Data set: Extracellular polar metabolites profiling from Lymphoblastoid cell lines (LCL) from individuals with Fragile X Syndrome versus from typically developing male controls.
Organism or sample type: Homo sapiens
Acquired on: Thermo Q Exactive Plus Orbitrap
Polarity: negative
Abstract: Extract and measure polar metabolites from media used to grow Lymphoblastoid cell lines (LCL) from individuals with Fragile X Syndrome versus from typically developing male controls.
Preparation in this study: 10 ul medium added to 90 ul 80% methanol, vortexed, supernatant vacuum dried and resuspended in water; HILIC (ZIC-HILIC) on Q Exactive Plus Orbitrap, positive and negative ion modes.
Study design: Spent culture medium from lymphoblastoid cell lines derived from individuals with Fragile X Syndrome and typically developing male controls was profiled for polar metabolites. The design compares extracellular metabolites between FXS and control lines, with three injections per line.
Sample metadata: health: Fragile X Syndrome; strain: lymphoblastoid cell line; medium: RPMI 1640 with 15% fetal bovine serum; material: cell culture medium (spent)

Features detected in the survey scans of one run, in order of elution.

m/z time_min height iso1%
217.073 4.28 8.8e4 -
221.104 4.28 8.7e4 -
231.088 4.28 8.7e4 -
119.043 4.28 8.7e4 -
174.041 4.28 8.5e4 -
189.089 4.28 8.5e4 -
131.060 4.28 8.5e4 -
199.098 4.28 8.3e4 -
214.109 4.28 8.1e4 -
217.084 4.28 8.1e4 -
215.057 4.28 7.9e4 -
238.084 4.28 7.9e4 -
192.077 4.28 7.9e4 -
151.070 4.28 7.7e4 -
92.013 4.28 7.5e4 -
186.066 4.28 7.3e4 -
123.066 4.28 7.3e4 -
207.088 4.28 7.3e4 -
164.065 4.28 7.1e4 -
294.111 4.28 7.0e4 -
137.054 4.28 6.9e4 -
129.045 4.28 6.7e4 -
126.019 4.28 6.6e4 -
239.068 4.28 6.6e4 -
238.073 4.28 6.5e4 -
119.048 4.28 6.5e4 -
206.068 4.28 6.2e4 -
208.062 4.28 6.0e4 -
226.084 4.28 6.0e4 -
242.068 4.28 5.9e4 -
234.100 4.28 5.7e4 -
124.059 4.28 5.7e4 -
256.084 4.28 5.6e4 -
188.082 4.28 5.5e4 -
124.039 4.28 5.5e4 -
258.100 4.28 5.5e4 -
121.003 4.28 5.4e4 -
229.073 4.28 5.4e4 -
235.073 4.28 5.3e4 -
284.127 4.28 5.1e4 -
283.131 4.28 5.0e4 -
174.086 4.28 4.9e4 -
224.057 4.28 4.6e4 -
396.087 4.28 4.6e4 -
103.029 4.28 4.6e4 -
236.094 4.28 4.4e4 -
226.092 4.28 4.4e4 -
231.100 4.29 5.5e4 -
291.098 4.29 5.4e4 -
254.105 4.29 5.3e4 -
254.116 4.29 4.5e4 -
434.019 4.29 4.3e4 -
277.018 4.31 1.7e5 12
176.057 4.31 1.2e5 -
151.983 4.31 1.2e5 -
219.088 4.31 8.9e4 -
153.066 4.31 6.6e4 -
92.049 4.31 6.1e4 -
180.041 4.31 6.1e4 -
141.029 4.31 5.9e4 -
92.928 4.31 5.7e4 -
181.017 4.31 4.9e4 -
194.056 4.31 4.6e4 -
156.066 4.31 4.3e4 -
149.082 4.33 7.0e4 -
176.065 4.33 6.0e4 -
158.081 4.35 7.1e4 -
102.055 4.35 5.9e4 -
104.024 4.38 1.7e5 -
97.003 4.38 1.1e5 -
187.081 4.38 8.8e4 -
131.070 4.38 7.9e4 -
178.072 4.38 6.6e4 -
221.067 4.38 5.6e4 -
114.055 4.38 5.4e4 -
143.915 4.38 5.3e4 -
280.132 4.38 4.5e4 -
256.095 4.38 5.5e4 -
94.003 4.40 2.8e5 -
76.003 4.40 2.2e5 -
98.035 4.40 1.4e5 -
79.029 4.40 9.6e4 -
123.030 4.40 8.4e4 -
109.003 4.40 6.3e4 -
72.008 4.40 5.4e4 -
220.107 4.43 9.1e4 -
463.086 4.43 6.9e4 27
103.998 4.43 5.6e4 -
96.044 4.43 5.4e4 -
217.108 4.45 1.9e5 -
124.006 4.45 1.6e5 -
224.094 4.45 1.4e5 -
115.029 4.45 1.4e5 -
212.057 4.45 1.1e5 -
136.998 4.45 1.0e5 -
255.114 4.45 7.8e4 -
115.002 4.45 7.7e4 -
170.071 4.45 7.5e4 -
270.111 4.45 7.4e4 -
195.033 4.45 6.4e4 -
238.073 4.45 5.9e4 -
227.093 4.45 5.7e4 -
321.092 4.45 5.1e4 -
242.068 4.45 5.0e4 -
131.060 4.45 5.0e4 -
273.111 4.45 4.8e4 -
363.032 4.45 4.5e4 -
234.099 4.45 4.4e4 -
89.013 4.47 1.7e5 -
246.100 4.47 4.7e4 -
218.094 4.47 4.6e4 -
422.003 4.50 7.5e4 -
268.095 4.50 6.3e4 -
122.024 4.50 5.9e4 -
307.089 4.50 5.5e4 -
180.041 4.50 5.3e4 -
221.067 4.50 4.2e4 -
322.077 4.50 1.4e5 -
437.214 4.50 1.1e5 -
307.127 4.50 8.9e4 -
478.982 4.50 8.7e4 -
281.099 4.52 3.4e5 -
408.106 4.52 1.0e5 -
453.024 4.52 7.7e4 -
119.035 4.52 7.7e4 -
93.044 4.52 6.7e4 -
199.098 4.52 5.7e4 -
158.126 4.52 4.6e4 -
307.141 4.52 4.3e4 -
400.054 4.53 4.4e4 -
351.102 4.55 4.0e5 -
307.094 4.55 1.7e5 -
307.098 4.55 1.4e5 -
146.081 4.55 1.3e5 -
240.085 4.55 8.1e4 -
725.195 4.55 7.8e4 -
192.048 4.55 7.2e4 -
231.006 4.55 4.8e4 -
112.003 4.55 4.5e4 -
88.039 4.57 2.6e5 -
84.950 4.57 1.2e5 -
305.097 4.57 1.1e5 -
274.128 4.57 1.1e5 -
215.049 4.57 9.3e4 -
123.030 4.57 8.7e4 -
180.077 4.57 8.6e4 -
123.044 4.57 6.8e4 -
227.068 4.57 6.2e4 -
170.996 4.57 5.2e4 -
288.109 4.57 5.1e4 -
158.060 4.57 5.0e4 -
219.101 4.57 4.6e4 -
249.078 4.57 4.6e4 -
114.055 4.57 4.5e4 -
259.095 4.57 4.4e4 -
452.030 4.57 3.5e5 -
533.054 4.57 4.3e4 29
82.953 4.59 3.2e5 -
137.071 4.59 3.1e5 -
310.112 4.59 1.7e5 -
216.052 4.59 6.7e4 -
705.213 4.59 6.5e4 -
155.045 4.59 5.8e4 -
437.060 4.59 4.4e4 -
526.223 4.60 9.4e4 -
344.025 4.62 9.7e4 15
72.992 4.62 6.1e4 -
351.076 4.62 5.8e4 -
677.294 4.62 4.7e4 -
352.106 4.62 8.8e4 -
231.141 4.62 5.1e4 -
435.064 4.64 9.3e4 17
76.778 4.64 5.6e4 -
94.037 4.64 5.1e4 -
455.076 4.64 4.8e4 -
472.983 4.64 5.3e4 -
309.118 4.66 3.3e5 -
243.081 4.66 2.5e5 -
168.013 4.66 1.6e5 -
518.128 4.66 1.4e5 25
570.213 4.66 1.0e5 30
449.033 4.66 7.8e4 -
476.981 4.66 6.6e4 -
80.010 4.66 4.9e4 -
373.084 4.67 2.5e5 -
615.232 4.67 1.2e5 44
247.072 4.67 9.2e4 -
261.107 4.67 7.0e4 -
686.205 4.69 2.8e5 36
265.075 4.69 1.4e5 -
151.006 4.69 1.3e5 -
192.066 4.69 1.2e5 -
323.107 4.69 1.1e5 27
329.094 4.69 1.0e5 -
407.037 4.69 8.3e4 -
178.073 4.69 7.0e4 -
197.075 4.69 6.9e4 -
126.018 4.69 6.7e4 -
475.982 4.69 5.8e4 -
414.098 4.69 5.5e4 -
